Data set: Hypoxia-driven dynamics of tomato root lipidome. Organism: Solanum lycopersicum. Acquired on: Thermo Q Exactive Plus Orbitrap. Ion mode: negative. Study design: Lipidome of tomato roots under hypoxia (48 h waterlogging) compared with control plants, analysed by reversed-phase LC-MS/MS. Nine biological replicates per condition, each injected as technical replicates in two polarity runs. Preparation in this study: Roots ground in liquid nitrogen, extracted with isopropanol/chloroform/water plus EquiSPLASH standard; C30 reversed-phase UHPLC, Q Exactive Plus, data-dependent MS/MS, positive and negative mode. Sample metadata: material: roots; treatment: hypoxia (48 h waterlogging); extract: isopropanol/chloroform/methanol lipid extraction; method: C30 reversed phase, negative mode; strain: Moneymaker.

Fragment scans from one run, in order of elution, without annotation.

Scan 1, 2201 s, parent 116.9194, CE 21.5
(71.049,9)
(73.028,54)
(99.007,8)
(99.924,100)
(100.924,9)

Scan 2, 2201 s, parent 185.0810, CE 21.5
(97.064,6)
(123.080,3)
(125.096,16)
(140.899,56)
(141.003,3)
(141.055,4)
(141.091,58)
(156.894,100)
(185.081,40)

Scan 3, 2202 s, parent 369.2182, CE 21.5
(69.070,100)
(112.984,5)
(191.791,4)
(232.986,21)
(233.165,50)
(295.182,85)
(311.857,4)

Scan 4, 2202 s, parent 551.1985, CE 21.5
(68.994,11)
(112.984,100)

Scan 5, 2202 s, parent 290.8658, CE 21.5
(164.888,12)
(258.848,3)
(258.876,100)

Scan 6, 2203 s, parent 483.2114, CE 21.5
(100.932,16)
(112.984,46)
(115.919,41)
(158.974,100)
(328.048,11)

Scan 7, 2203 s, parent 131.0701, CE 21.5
(85.064,49)
(87.043,100)
(131.070,48)

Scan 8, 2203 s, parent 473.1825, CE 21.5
(58.047,3)
(68.994,8)
(72.026,3)
(91.112,3)
(112.984,100)
(290.070,4)
(376.932,4)
(397.762,4)

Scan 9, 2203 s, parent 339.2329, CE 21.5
(163.111,4)
(339.233,100)

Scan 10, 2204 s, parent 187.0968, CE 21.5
(59.012,2)
(99.924,2)
(115.919,3)
(125.096,47)
(126.099,4)
(142.897,10)
(143.070,2)
(143.898,14)
(158.892,18)
(159.893,23)
(169.050,1)
(187.097,100)

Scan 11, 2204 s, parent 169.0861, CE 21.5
(55.017,3)
(70.082,16)
(70.087,12)
(71.012,3)
(71.049,8)
(97.064,9)
(123.080,3)
(125.059,14)
(125.096,100)
(126.100,4)
(169.086,46)

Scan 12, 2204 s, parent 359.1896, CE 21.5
(70.943,61)
(70.947,91)
(112.984,43)
(189.789,28)
(212.028,27)
(233.166,100)
(295.180,39)

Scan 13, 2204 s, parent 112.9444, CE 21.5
(68.994,100)

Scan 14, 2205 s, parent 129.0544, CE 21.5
(71.011,15)
(85.028,100)
(101.023,29)
(129.054,22)

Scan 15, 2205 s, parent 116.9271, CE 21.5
(59.012,1)
(70.889,2)
(71.049,1)
(73.028,6)
(99.924,9)
(100.924,1)
(116.927,100)

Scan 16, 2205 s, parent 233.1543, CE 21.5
(112.984,6)
(137.003,2)
(138.999,21)
(157.884,8)
(158.884,4)
(158.892,7)
(159.065,3)
(159.893,8)
(188.942,5)
(200.865,4)
(200.939,26)
(201.865,2)
(201.940,31)
(233.153,100)

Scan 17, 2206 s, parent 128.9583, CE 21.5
(71.047,56)
(71.052,29)
(85.028,100)
(93.902,17)
(101.023,22)

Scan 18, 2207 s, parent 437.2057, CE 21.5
(68.994,9)
(112.984,100)

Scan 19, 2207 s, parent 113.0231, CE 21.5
(68.994,100)

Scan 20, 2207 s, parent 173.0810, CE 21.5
(59.012,7)
(76.957,5)
(78.953,4)
(111.080,57)
(112.083,2)
(112.984,11)
(127.111,4)
(129.055,4)
(129.091,4)
(129.878,3)
(145.086,3)
(155.886,5)
(156.894,4)
(173.081,100)

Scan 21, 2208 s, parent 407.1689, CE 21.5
(68.994,8)
(82.112,3)
(112.984,100)
(158.988,3)
(183.230,3)
(330.184,3)

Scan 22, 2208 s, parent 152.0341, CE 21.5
(75.912,3)
(78.958,4)
(108.044,6)
(109.028,4)
(120.895,3)
(122.036,4)
(150.058,3)
(152.034,100)

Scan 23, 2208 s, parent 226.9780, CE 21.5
(68.994,8)
(112.984,100)

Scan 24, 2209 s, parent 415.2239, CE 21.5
(60.210,12)
(70.613,100)
(112.984,24)
(133.336,13)
(147.749,14)
(208.594,15)

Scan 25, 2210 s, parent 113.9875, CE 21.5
(57.033,4)
(59.049,6)
(68.994,100)
(69.998,87)
(113.988,16)

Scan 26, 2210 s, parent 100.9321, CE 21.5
(57.033,4)
(70.997,6)
(71.001,12)
(100.932,100)

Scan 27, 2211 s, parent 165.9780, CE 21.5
(57.974,2)
(66.038,2)
(69.012,13)
(69.016,32)
(87.890,2)
(92.094,2)
(92.964,2)
(122.031,2)
(165.978,100)

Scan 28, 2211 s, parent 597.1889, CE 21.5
(100.932,19)
(112.984,15)
(115.919,39)
(158.974,100)

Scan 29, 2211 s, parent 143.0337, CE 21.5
(61.987,87)
(82.913,83)
(99.044,100)

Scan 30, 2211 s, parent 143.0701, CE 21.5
(69.985,100)
(99.044,21)
(119.056,8)
(143.070,25)
